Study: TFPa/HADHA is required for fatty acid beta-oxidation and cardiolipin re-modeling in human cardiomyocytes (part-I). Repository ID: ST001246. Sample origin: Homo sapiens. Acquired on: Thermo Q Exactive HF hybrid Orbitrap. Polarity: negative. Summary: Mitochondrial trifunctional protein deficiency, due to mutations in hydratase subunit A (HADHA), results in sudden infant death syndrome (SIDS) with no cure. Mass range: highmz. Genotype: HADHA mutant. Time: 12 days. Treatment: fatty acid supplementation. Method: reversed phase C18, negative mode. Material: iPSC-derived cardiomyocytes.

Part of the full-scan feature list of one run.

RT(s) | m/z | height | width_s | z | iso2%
492 | 1543.8793 | 3.2e4 | 1 | - | -
492 | 1715.9456 | 3.2e4 | 3 | - | -
493 | 1613.9172 | 1.0e5 | 6 | - | -
493 | 1611.9094 | 8.1e4 | 5 | - | -
493 | 1585.8620 | 5.1e4 | 3 | 1 | -
493 | 1522.8834 | 4.2e4 | 2 | - | -
493 | 1588.8739 | 3.4e4 | 2 | 1 | -
493 | 1411.9619 | 3.3e4 | 1 | - | -
493 | 1603.8936 | 3.2e4 | 2 | 1 | -
493 | 1615.8956 | 3.2e4 | 8 | - | -
493 | 1667.8877 | 3.0e4 | 1 | 1 | -
493 | 1609.9077 | 1.2e5 | 3 | - | -
493 | 1612.8849 | 8.4e4 | 4 | - | -
493 | 1520.9624 | 8.2e4 | 10 | - | -
493 | 1575.9205 | 6.1e4 | 7 | 1 | -
493 | 1409.9530 | 5.9e4 | 6 | - | -
493 | 1650.9206 | 4.6e4 | 3 | - | -
493 | 1702.9486 | 4.5e4 | 2 | 1 | -
493 | 1632.9004 | 3.8e4 | 3 | - | -
493 | 1655.9404 | 3.5e4 | 3 | - | -
493 | 1718.9221 | 3.4e4 | 3 | - | -
493 | 1710.9302 | 2.8e4 | 1 | - | -
493 | 1691.9128 | 2.4e4 | 3 | - | -
493 | 1398.9467 | 2.4e4 | 1 | - | -
493 | 1687.9064 | 2.4e4 | 3 | 1 | -
493 | 1455.9803 | 1.9e4 | 2 | - | -
493 | 1470.7327 | 1.9e4 | 1 | - | -
493 | 1669.8719 | 1.8e4 | 3 | 1 | -
494 | 1410.9509 | 5.2e4 | 5 | - | -
494 | 1641.9182 | 3.5e4 | 5 | 1 | 43
494 | 1431.9352 | 2.8e4 | 3 | - | -
494 | 1656.9439 | 2.7e4 | 6 | - | -
494 | 1716.9492 | 2.5e4 | 3 | - | -
494 | 1717.9201 | 2.0e4 | 5 | - | -
494 | 1693.9006 | 1.9e4 | 7 | 1 | -
495 | 1621.9797 | 1.8e4 | 2 | - | -
495 | 1678.9260 | 2.6e4 | 4 | - | -
495 | 1616.9113 | 1.8e4 | 4 | - | -
495 | 1572.9555 | 9.2e4 | 5 | - | -
495 | 1478.9951 | 8.7e4 | 4 | 1 | 27
